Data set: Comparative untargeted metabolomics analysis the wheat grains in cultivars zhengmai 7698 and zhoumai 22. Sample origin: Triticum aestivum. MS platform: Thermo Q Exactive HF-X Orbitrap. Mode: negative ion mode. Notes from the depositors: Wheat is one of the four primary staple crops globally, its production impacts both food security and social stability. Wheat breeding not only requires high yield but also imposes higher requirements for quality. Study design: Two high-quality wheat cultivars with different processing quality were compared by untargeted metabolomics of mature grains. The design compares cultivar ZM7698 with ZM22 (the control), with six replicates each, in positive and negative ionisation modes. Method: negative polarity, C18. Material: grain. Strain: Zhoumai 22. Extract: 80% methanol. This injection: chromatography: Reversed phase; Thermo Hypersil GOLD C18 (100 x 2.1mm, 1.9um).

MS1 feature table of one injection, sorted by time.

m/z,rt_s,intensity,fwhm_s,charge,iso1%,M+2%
441.0364,378,1.9e6,43,-,-,-
125.0961,378,2.2e6,3,-,-,-
237.0743,378,2.0e6,3,-,-,-
344.9795,378,1.7e6,15,-,-,-
353.2328,378,1.6e6,8,-,-,-
169.0863,379,6.4e6,4,-,-,-
264.1583,379,4.1e6,4,-,-,-
483.0085,379,4.0e6,49,-,-,-
281.1759,379,2.6e6,5,-,-,-
309.1708,379,2.0e6,2,-,-,-
531.0468,379,1.4e6,5,-,-,-
385.2235,379,5.4e6,5,-,-,-
310.1639,379,4.5e6,4,-,-,-
370.9949,379,3.8e6,52,-,-,-
379.0202,379,3.0e6,46,-,-,-
464.9987,379,2.5e6,68,-,-,-
357.2550,379,2.4e6,5,-,-,-
500.9996,379,2.4e6,53,-,-,-
475.0398,379,1.5e6,5,-,-,-
569.2948,380,4.5e6,8,1,30,-
453.0178,380,4.3e6,42,-,-,-
415.0017,380,3.8e6,55,-,-,-
431.0328,380,2.5e6,45,-,-,-
527.0147,380,2.3e6,45,-,-,-
201.1492,380,2.3e6,2,-,-,-
543.0087,380,1.7e6,45,-,-,-
325.0281,380,1.7e6,29,-,-,-
563.0138,380,1.7e6,44,-,-,-
243.1002,381,9.3e6,5,-,-,-
249.1108,381,8.6e6,5,-,-,-
183.1384,381,7.5e6,4,-,-,-
357.0934,381,6.4e6,5,-,-,-
321.1709,381,5.9e6,5,-,-,-
322.9940,381,5.5e6,46,-,-,-
415.3181,381,5.0e6,5,-,-,-
302.9876,381,5.0e6,46,-,-,-
392.9984,381,3.0e6,57,-,-,-
425.0808,381,2.8e6,4,-,-,-
459.0088,381,2.6e6,66,-,-,-
401.0229,381,2.5e6,58,-,-,-
461.3240,381,2.4e6,4,-,-,-
515.0513,381,2.2e6,19,-,-,-
493.0672,381,2.0e6,3,-,-,-
317.0984,381,1.9e6,4,-,-,-
221.1181,381,8.1e6,4,-,-,-
311.0882,381,6.2e6,4,-,-,-
314.9879,381,5.3e6,32,-,-,-
432.9923,381,2.4e6,59,-,-,-
499.0029,381,2.2e6,53,-,-,-
180.9883,381,1.7e6,8,-,-,-
447.0625,381,1.6e6,4,-,-,-
233.1157,382,4.3e6,6,-,-,-
440.9985,382,3.8e6,50,-,-,-
276.1276,382,3.7e6,4,-,-,-
357.0163,382,3.3e6,49,-,-,-
463.0022,382,2.8e6,44,-,-,-
328.9861,382,2.3e6,53,-,-,-
442.9957,382,2.3e6,60,-,-,-
393.2762,382,1.9e6,3,-,-,-
465.0535,382,1.5e6,22,-,-,-
465.2085,382,7.1e6,8,1,21,-
375.2652,382,6.4e6,4,-,-,-
379.0011,382,4.6e6,55,-,-,-
274.9763,382,4.6e6,6,-,-,-
351.2156,382,4.5e6,8,-,-,-
451.0021,382,4.4e6,51,-,-,-
417.0171,382,4.3e6,44,-,-,-
435.0077,382,4.2e6,49,-,-,-
343.0005,382,4.2e6,58,-,-,-
473.0047,382,4.1e6,46,-,-,-
380.9983,382,3.9e6,59,-,-,-
282.9814,382,3.6e6,45,-,-,-
408.9922,382,3.4e6,53,-,-,-
485.0244,382,3.3e6,43,-,-,-
437.0046,382,3.2e6,56,-,-,-
369.0168,382,2.9e6,58,-,-,-
457.0112,382,2.9e6,60,-,-,-
483.0448,382,2.7e6,29,-,-,-
533.0055,382,2.6e6,43,-,-,-
511.0399,382,2.5e6,37,-,-,-
479.0148,382,2.5e6,67,-,-,-
391.0209,382,2.4e6,62,-,-,-
209.1179,382,2.3e6,6,-,-,-
475.0018,382,2.2e6,60,-,-,-
523.0021,382,2.1e6,49,-,-,-
436.9864,382,2.1e6,51,-,-,-
491.0337,382,2.1e6,40,-,-,-
473.0246,382,2.0e6,66,-,-,-
543.0471,382,1.9e6,29,-,-,-
559.0221,382,1.9e6,38,-,-,-
383.0315,382,1.8e6,27,-,-,-
433.0295,382,1.7e6,51,-,-,-
356.9797,382,1.7e6,31,-,-,-
446.9896,382,1.7e6,64,-,-,-
448.9862,382,1.6e6,45,-,-,-
547.0596,382,1.5e6,8,-,-,-
425.2526,383,8.9e6,6,1,23,-
423.2869,383,7.8e6,4,1,27,-
373.1633,383,5.9e6,4,-,-,-
487.0205,383,5.0e6,38,-,-,-
211.1336,383,4.8e6,6,-,-,-
331.0010,383,4.7e6,62,-,-,-
418.9958,383,4.5e6,48,-,-,-
397.0108,383,4.2e6,49,-,-,-
497.0244,383,4.1e6,36,-,-,-
403.0013,383,4.1e6,46,-,-,-
533.1962,383,3.8e6,7,-,-,-
443.0148,383,3.6e6,57,-,-,-
501.0363,383,3.6e6,30,-,-,-
447.0082,383,3.4e6,56,-,-,-
430.9956,383,3.4e6,51,-,-,-
387.0075,383,3.4e6,51,-,-,-
449.0237,383,3.2e6,45,-,-,-
425.0049,383,3.2e6,53,-,-,-
428.9988,383,3.2e6,61,-,-,-
407.0138,383,3.2e6,53,-,-,-
362.9887,383,3.1e6,36,-,-,-
461.0055,383,3.0e6,56,-,-,-
235.1338,383,3.0e6,6,-,-,-
427.0021,383,2.9e6,66,-,-,-
340.9852,383,2.9e6,48,-,-,-
509.0243,383,2.8e6,42,-,-,-
354.9833,383,2.6e6,48,-,-,-
551.0347,383,2.6e6,38,-,-,-
441.0181,383,2.6e6,64,-,-,-
468.9925,383,2.6e6,53,-,-,-
469.0114,383,2.5e6,70,-,-,-
517.0114,383,2.4e6,48,-,-,-
398.9894,383,2.3e6,49,-,-,-
471.0270,383,2.2e6,53,-,-,-
490.9956,383,2.2e6,52,-,-,-
531.0084,383,2.2e6,53,-,-,-
497.0052,383,2.1e6,58,-,-,-
421.0291,383,2.1e6,33,-,-,-
209.1291,383,2.1e6,3,-,-,-
423.0275,383,2.1e6,60,-,-,-
476.9991,383,2.1e6,65,-,-,-
583.0422,383,2.0e6,30,-,-,-
458.9893,383,2.0e6,50,-,-,-
545.0055,383,1.9e6,39,-,-,-
351.0262,383,1.9e6,71,-,-,-
601.1838,383,1.9e6,6,-,-,-
549.0183,383,1.8e6,38,-,-,-
454.9952,383,1.8e6,55,-,-,-
478.9959,383,1.8e6,60,-,-,-
575.0146,383,1.7e6,35,-,-,-
499.0402,383,1.7e6,40,-,-,-
480.9923,383,1.7e6,44,-,-,-
493.0496,383,1.7e6,18,-,-,-
489.0371,383,1.7e6,56,-,-,-
519.0079,383,1.6e6,25,-,-,-
387.1923,383,1.5e6,3,-,-,-
373.0289,383,1.5e6,18,-,-,-
593.0464,383,1.5e6,29,-,-,-
413.1859,383,1.5e6,5,-,-,-
541.0114,383,1.4e6,32,-,-,-
324.2182,383,9.8e6,4,-,-,-
439.0019,383,4.0e6,53,-,-,-
313.2750,383,3.9e6,5,-,-,-
519.0268,383,3.7e6,36,-,-,-
350.9890,383,3.4e6,56,-,-,-
477.0177,383,3.2e6,52,-,-,-
409.0116,383,3.2e6,66,-,-,-
283.0614,383,3.1e6,3,-,-,-
376.9859,383,3.0e6,53,-,-,-
396.9920,383,2.9e6,68,-,-,-
360.9919,383,2.7e6,63,-,-,-
467.0338,383,2.6e6,47,-,-,-
350.1645,383,2.5e6,3,-,-,-
533.0432,383,2.5e6,35,-,-,-
443.1668,383,2.3e6,5,-,-,-
434.9897,383,2.2e6,59,-,-,-
507.0083,383,2.0e6,56,-,-,-
521.0052,383,2.0e6,49,-,-,-
334.9775,383,1.8e6,19,-,-,-
557.0249,383,1.7e6,38,-,-,-
565.0510,383,1.7e6,28,-,-,-
185.1177,383,1.7e6,3,-,-,-
502.9954,383,1.6e6,42,-,-,-
539.0153,383,1.5e6,40,-,-,-
439.0389,383,1.5e6,3,-,-,-
423.2368,384,5.8e6,10,-,-,-
363.0073,384,4.6e6,53,-,-,-
413.0048,384,4.1e6,55,-,-,-
515.0148,384,3.8e6,40,-,-,-
505.0114,384,3.5e6,43,-,-,-
429.0174,384,3.3e6,55,-,-,-
529.0308,384,3.1e6,35,-,-,-
537.0176,384,3.0e6,39,-,-,-
503.0152,384,3.0e6,52,-,-,-
495.0083,384,2.7e6,49,-,-,-
285.2073,384,2.6e6,6,-,-,-
466.9961,384,2.6e6,58,-,-,-
459.0273,384,2.5e6,49,-,-,-
420.9923,384,2.3e6,58,-,-,-
517.0309,384,2.2e6,46,-,-,-
541.0315,384,2.1e6,31,-,-,-
364.9858,384,2.1e6,75,-,-,-
611.0363,384,2.0e6,26,-,-,-
597.0183,384,1.9e6,32,-,-,-
